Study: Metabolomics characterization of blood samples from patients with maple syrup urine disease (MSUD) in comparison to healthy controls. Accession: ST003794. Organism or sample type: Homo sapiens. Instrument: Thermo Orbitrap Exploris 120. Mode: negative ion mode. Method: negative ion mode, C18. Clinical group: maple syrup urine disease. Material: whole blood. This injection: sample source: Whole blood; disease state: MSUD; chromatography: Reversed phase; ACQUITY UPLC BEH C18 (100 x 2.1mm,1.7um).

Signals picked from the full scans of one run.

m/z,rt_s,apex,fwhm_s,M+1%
442.9161,29,6.4e5,1,-
282.8087,29,5.7e5,1,-
264.8376,29,5.2e5,1,-
181.9660,29,4.0e5,1,-
484.8984,29,3.0e5,1,-
333.0232,29,1.8e5,2,-
370.8850,29,7.7e5,1,-
214.9495,29,7.4e5,2,-
396.9269,29,7.2e5,1,-
402.8330,29,7.1e5,1,-
484.8360,29,6.9e5,1,-
290.8794,29,6.8e5,1,-
486.8335,29,6.6e5,1,-
156.0279,29,6.6e5,1,-
468.8621,29,6.4e5,1,-
408.9676,29,5.9e5,2,-
131.0462,29,5.9e5,2,-
404.8304,29,5.9e5,1,-
306.8533,29,5.6e5,1,-
378.9556,29,5.5e5,1,-
372.8823,29,5.5e5,1,-
120.9278,29,5.5e5,2,-
282.9369,29,5.2e5,1,-
522.9195,29,5.2e5,1,-
272.9081,29,4.8e5,1,-
506.9447,29,4.8e5,1,-
426.9396,29,4.8e5,2,-
470.8595,29,4.7e5,1,-
566.8392,29,4.3e5,1,-
462.7890,29,4.3e5,2,-
298.9498,29,4.3e5,1,-
198.9755,29,4.2e5,1,-
410.9646,29,3.9e5,1,-
584.8106,29,3.7e5,1,-
197.9399,29,3.6e5,2,-
280.9787,29,3.6e5,1,-
372.8434,29,3.4e5,1,-
274.8665,29,3.2e5,2,-
524.9162,29,2.9e5,1,-
538.8935,29,2.7e5,1,-
508.9418,29,2.6e5,1,-
466.9622,29,2.6e5,1,-
500.8101,29,2.4e5,1,-
380.9528,29,2.3e5,1,-
565.0480,29,1.9e5,2,-
396.8879,29,8.1e5,1,-
209.0043,29,8.0e5,1,-
434.9690,29,7.9e5,1,-
590.8838,29,7.9e5,1,-
518.9094,29,7.2e5,1,-
298.9109,29,7.1e5,1,-
186.0384,29,7.0e5,1,-
630.9024,29,6.8e5,1,-
428.8749,29,6.7e5,1,-
524.8546,29,6.6e5,1,-
450.9828,29,6.6e5,1,-
314.8849,29,6.4e5,1,-
548.8991,29,6.4e5,1,-
418.9954,29,6.4e5,1,-
74.0247,29,6.2e5,2,-
380.9139,29,6.0e5,1,-
516.9719,29,6.0e5,1,-
606.8578,29,5.9e5,1,-
398.8854,29,5.7e5,1,-
476.9326,29,5.4e5,2,-
688.8610,29,4.8e5,1,-
406.9167,29,4.7e5,1,-
452.9198,29,4.6e5,1,-
412.8618,29,4.6e5,1,-
518.9490,29,4.6e5,1,-
608.8552,29,4.5e5,1,-
532.9469,29,4.4e5,1,-
592.8809,29,4.4e5,1,-
478.8911,29,4.3e5,1,-
612.9917,29,4.3e5,1,-
562.9385,29,4.3e5,1,-
230.9234,29,4.1e5,2,-
582.8131,29,4.1e5,1,-
324.9535,29,4.1e5,1,-
422.9303,29,4.0e5,1,-
574.9099,29,3.9e5,1,-
221.9844,29,3.9e5,1,-
213.0493,29,3.9e5,1,-
526.8522,29,3.8e5,1,-
576.8680,29,3.7e5,1,-
172.0018,29,3.6e5,1,-
340.9274,29,3.6e5,1,-
390.9428,29,3.5e5,1,-
496.8624,29,3.4e5,1,-
614.9505,29,3.3e5,1,-
622.8314,29,3.3e5,1,-
712.9048,29,3.2e5,1,-
300.9083,29,3.2e5,1,-
604.9217,29,3.2e5,1,-
620.8965,29,3.1e5,1,-
463.0089,29,3.0e5,1,-
308.9397,29,2.9e5,1,-
414.8594,29,2.9e5,1,-
502.8075,29,2.9e5,2,-
480.8888,29,2.8e5,1,-
704.8347,29,2.8e5,1,-
243.0753,29,2.3e5,1,-
292.9659,29,2.0e5,1,-
512.8763,29,1.7e5,1,-
214.0486,29,1.7e5,2,-
512.8364,29,1.4e5,1,-
299.0025,30,7.7e5,2,-
253.0306,30,7.5e5,1,-
243.0389,30,7.0e5,1,-
382.9556,30,6.4e5,1,-
186.0174,30,5.1e5,1,-
381.0056,30,4.8e5,1,-
600.9127,30,4.6e5,1,-
164.9539,30,4.4e5,1,-
478.9827,30,4.3e5,1,-
396.9795,30,4.0e5,1,-
148.9801,30,3.7e5,2,-
256.9661,30,3.4e5,2,-
284.9784,30,3.1e5,1,-
229.0232,30,3.0e5,1,-
358.9112,30,2.7e5,1,-
494.9569,30,2.4e5,1,-
342.9371,30,2.0e5,1,-
709.0385,30,7.2e5,1,-
283.0286,30,6.3e5,2,-
240.9522,30,6.1e5,2,-
725.0125,30,6.0e5,1,-
343.0244,30,4.3e5,1,-
231.0360,30,3.1e5,1,-
218.9945,30,2.9e5,2,-
176.0095,30,2.8e5,1,-
203.0208,30,2.1e5,1,-
483.9338,30,1.7e5,2,-
822.9889,30,1.1e5,1,-
633.1269,30,7.8e5,1,-
324.0467,30,6.4e5,1,-
316.0598,30,4.4e5,1,-
306.0665,30,4.1e5,1,-
606.0746,30,2.9e5,1,-
375.0102,30,2.5e5,1,-
325.1255,30,1.8e5,1,-
131.0350,30,6.7e5,1,-
174.0884,30,6.3e5,1,-
131.0826,30,3.7e5,2,-
277.0331,30,3.4e5,1,-
359.1195,30,3.4e5,1,-
85.0295,30,2.9e5,1,-
125.0244,30,1.9e5,1,-
73.0295,30,1.4e5,1,-
271.1035,31,6.3e5,1,-
285.9894,31,2.8e5,1,-
287.0522,31,2.7e5,1,-
241.0928,31,1.3e5,1,-
325.1617,31,1.0e5,1,-
284.0986,31,9.2e4,1,-
169.0118,31,5.5e5,1,-
184.9857,31,3.8e5,2,-
127.0513,31,1.4e5,2,-
340.8639,31,8.8e4,1,-
277.0738,31,3.4e5,1,-
102.0560,31,1.7e5,1,-
404.9985,31,8.1e5,1,-
429.0584,31,6.9e5,1,-
742.0684,31,5.8e5,1,-
191.0197,31,3.9e5,2,-
444.9515,31,3.5e5,1,-
406.9956,31,3.1e5,1,-
147.0299,31,1.9e5,2,-
321.1304,31,1.9e5,1,-
227.9948,31,1.8e5,1,-
621.9293,31,1.6e5,2,-
219.0455,31,1.5e5,6,-
341.1090,32,8.0e5,1,-
203.9947,32,7.3e5,1,-
188.0208,32,5.9e5,1,-
189.0405,32,5.3e5,1,-
379.0828,32,5.2e5,1,-
527.9706,32,4.7e5,2,-
168.0181,32,4.2e5,1,-
214.0236,32,3.5e5,1,-
277.0510,32,3.4e5,1,-
185.0223,32,3.2e5,1,-
281.4481,32,3.1e5,2,-
429.0305,32,3.0e5,1,-
401.1301,32,2.9e5,1,-
198.0497,32,2.8e5,1,-
205.9918,32,2.4e5,1,-
133.0142,32,2.3e5,2,-
78.9586,32,2.0e5,3,-
581.9003,32,1.9e5,2,-
221.0667,32,1.7e5,4,-
190.0179,32,1.7e5,2,-
659.8854,32,1.5e5,1,-
245.1144,32,1.3e5,1,-
499.1071,32,1.3e5,1,-
258.0750,32,8.1e5,1,-
381.9883,32,7.5e5,1,-
163.0612,32,7.5e5,2,-
293.4860,32,6.2e5,1,-
625.9351,32,5.3e5,1,-
202.0383,32,4.6e5,1,-
235.9737,32,4.3e5,2,-
228.9935,32,4.0e5,1,-
272.0888,32,3.9e5,2,-
428.0590,32,3.8e5,1,-
264.4740,32,3.7e5,1,-
212.0330,32,3.5e5,1,-
286.4781,32,3.4e5,1,-
159.9392,32,3.0e5,2,-
609.9609,32,2.6e5,1,-
129.0193,32,2.6e5,3,-
172.9942,32,2.1e5,2,-
196.0591,32,1.9e5,1,-
117.9287,32,1.4e5,3,-
561.9084,32,9.0e4,2,-
283.0287,32,7.7e5,2,-
209.0667,32,7.5e5,1,-
444.0330,32,7.3e5,1,-
448.0042,32,6.7e5,1,-
259.0226,32,4.8e5,3,-
499.9550,32,4.7e5,1,-
208.9859,32,4.0e5,1,-
419.9885,32,3.9e5,1,-
189.0074,32,3.6e5,1,-
561.9553,32,3.3e5,1,-
545.9811,32,2.8e5,1,-
188.0106,32,2.7e5,2,-
284.9869,32,2.6e5,2,-
537.9112,32,2.6e5,1,-
269.0131,32,2.6e5,2,-
483.9793,32,2.2e5,2,-
197.0222,32,2.2e5,2,-
501.9521,32,1.8e5,1,-
162.9654,32,1.7e5,1,-
281.0532,32,1.6e5,1,-
274.9581,32,1.5e5,5,-
147.0187,32,1.1e5,80,-
188.0133,32,1.0e5,3,-
382.9639,32,7.7e4,1,-
181.9951,33,2.4e5,1,-
396.9795,33,2.3e5,2,-
258.9841,33,2.1e5,2,-
121.0156,33,1.3e5,12,-
372.9351,33,1.3e5,1,-
145.0507,33,1.1e5,1,-
118.0510,33,6.6e5,4,-
243.0623,33,5.9e5,2,-
220.0826,33,5.1e5,3,-
324.1301,33,4.0e5,1,-
279.0390,33,3.3e5,2,-
200.0331,33,3.2e5,1,-
251.0773,33,2.9e5,2,-
99.0087,33,2.1e5,2,-
312.1301,33,2.0e5,2,-
352.0101,33,1.4e5,3,-
280.1402,33,6.6e5,1,-
197.0680,33,6.1e5,2,-
333.0941,33,5.4e5,2,-
228.0853,33,5.2e5,2,-
215.0538,33,4.8e5,1,-
174.0303,33,4.3e5,2,-
190.0043,33,4.0e5,2,-
360.1301,33,4.0e5,2,-
278.0436,33,4.0e5,2,-
181.0506,33,3.3e5,1,-
253.9992,33,3.1e5,2,-
337.1617,33,2.6e5,1,-
208.9638,33,2.3e5,2,-
184.0594,33,2.2e5,2,-
426.8775,33,1.9e5,4,-
192.9898,33,1.9e5,2,-
157.0118,33,1.8e5,3,-
233.0083,33,1.7e5,1,-
156.9945,33,1.6e5,5,-
281.0361,33,1.4e5,2,-
436.9063,33,1.3e5,2,-
244.0593,33,1.1e5,1,-
291.0075,33,1.0e5,4,-
436.9461,33,1.0e5,3,-
633.1267,33,9.5e4,2,-
300.9082,33,9.2e4,2,-
112.9881,33,8.3e4,2,-
431.1406,33,8.0e4,3,-
271.1034,33,5.0e5,3,-
217.0121,33,4.2e5,2,-
263.0409,33,2.8e5,2,-
386.8589,33,2.6e5,4,-
295.0671,33,2.2e5,2,-
262.0697,33,2.1e5,2,-
205.0353,33,1.9e5,4,-
156.9865,33,1.8e5,3,-
412.9012,33,1.7e5,4,-
238.0252,33,1.5e5,1,-
218.0224,33,1.5e5,1,-
176.0274,33,1.3e5,2,-
192.0014,33,1.3e5,2,-
360.8665,33,1.3e5,3,-
247.0449,33,1.3e5,2,-
266.8348,33,1.2e5,3,-
164.9540,33,1.2e5,4,-
484.8360,33,1.1e5,3,-
516.9510,33,1.0e5,4,-
340.9274,33,8.9e4,2,-
151.0261,33,7.9e4,2,-
312.9266,34,5.0e5,4,-
286.9340,34,3.5e5,4,-
241.0121,34,3.3e5,6,-
148.0438,34,3.1e5,3,-
170.9022,34,2.5e5,4,-
306.8533,34,1.8e5,5,-
424.9412,34,1.7e5,3,-
166.9751,34,1.5e5,5,-
396.8879,34,1.4e5,4,-
412.8619,34,9.4e4,2,-
351.0081,34,8.0e5,3,-
118.9308,34,7.5e5,5,-
173.0091,34,5.4e5,5,-
187.0014,34,4.8e5,5,-
328.9006,34,3.9e5,4,-
434.9481,34,3.9e5,5,-
276.0773,34,2.5e5,6,-
304.8560,34,2.2e5,4,-
316.7229,34,2.1e5,4,-
420.9325,34,1.9e5,5,-
325.1254,34,1.9e5,4,-
314.8849,34,1.7e5,3,-
101.9338,34,1.7e5,4,-
360.9708,34,1.7e5,4,-
483.9340,34,1.6e5,4,-
364.8117,34,1.5e5,3,-
256.7671,34,1.4e5,4,-
243.0091,34,1.4e5,5,-
282.8088,34,1.3e5,3,-
486.8335,34,1.2e5,2,-
186.0174,34,1.2e5,4,-
433.0119,34,1.1e5,3,-
197.9399,34,1.1e5,6,-
176.0096,34,1.1e5,2,-
404.8304,34,1.1e5,4,-
314.9058,34,9.9e4,5,-
181.9660,34,9.7e4,2,-
166.8606,34,8.9e4,5,-
340.7673,34,8.5e4,3,-
260.7615,34,7.9e4,2,-
510.8781,34,7.5e4,2,-
330.6998,34,6.9e4,3,-
320.9971,34,8.1e5,4,-
352.9449,34,7.3e5,5,-
338.9888,34,7.2e5,5,-
102.9568,34,6.1e5,5,-
366.9862,34,5.9e5,3,-
203.0231,34,5.0e5,1,-
146.9830,34,4.4e5,5,-
338.1458,34,4.4e5,3,-
181.0721,34,4.1e5,3,-
298.1145,34,3.8e5,4,-
199.0588,34,3.8e5,3,-
281.1242,34,3.7e5,3,-
322.9555,34,3.5e5,5,-
347.0031,34,3.3e5,3,-
104.9539,34,2.7e5,5,-
394.9295,34,2.3e5,5,-
229.0577,34,2.3e5,2,-
194.9466,34,2.2e5,5,-
288.8822,34,2.2e5,3,-
175.0143,34,2.0e5,2,-
165.0404,34,2.0e5,4,-
340.8637,34,1.9e5,3,-
284.0988,34,1.9e5,4,-
245.0433,34,1.8e5,2,-
461.8870,34,1.8e5,3,-
184.8316,34,1.6e5,4,-
403.0001,34,1.5e5,4,-
229.0119,34,1.5e5,4,-
131.9443,34,1.4e5,6,-
268.1038,34,1.4e5,3,-
408.9674,34,1.3e5,3,-
384.9591,34,1.3e5,3,-
242.7903,34,1.3e5,4,-
508.8808,34,1.2e5,5,-
386.9605,34,1.2e5,4,-
257.1007,34,1.1e5,1,-
380.7858,34,1.1e5,3,-
298.7517,34,1.1e5,3,-
172.8992,34,1.0e5,2,-
687.0568,34,9.6e4,2,-
274.9054,34,9.1e4,4,-
325.1618,34,8.9e4,4,-
227.0538,34,8.4e4,3,-
460.7916,34,8.2e4,2,-
344.8486,34,7.1e4,5,-
98.9391,34,7.1e4,5,-
376.9447,34,4.3e5,3,-
215.0732,34,3.1e5,5,-
168.9908,34,3.0e5,4,-
306.9815,34,2.9e5,4,-
242.1010,34,2.9e5,2,-
329.1091,34,2.5e5,3,-
305.1050,34,1.8e5,5,-
464.9636,34,1.7e5,3,-
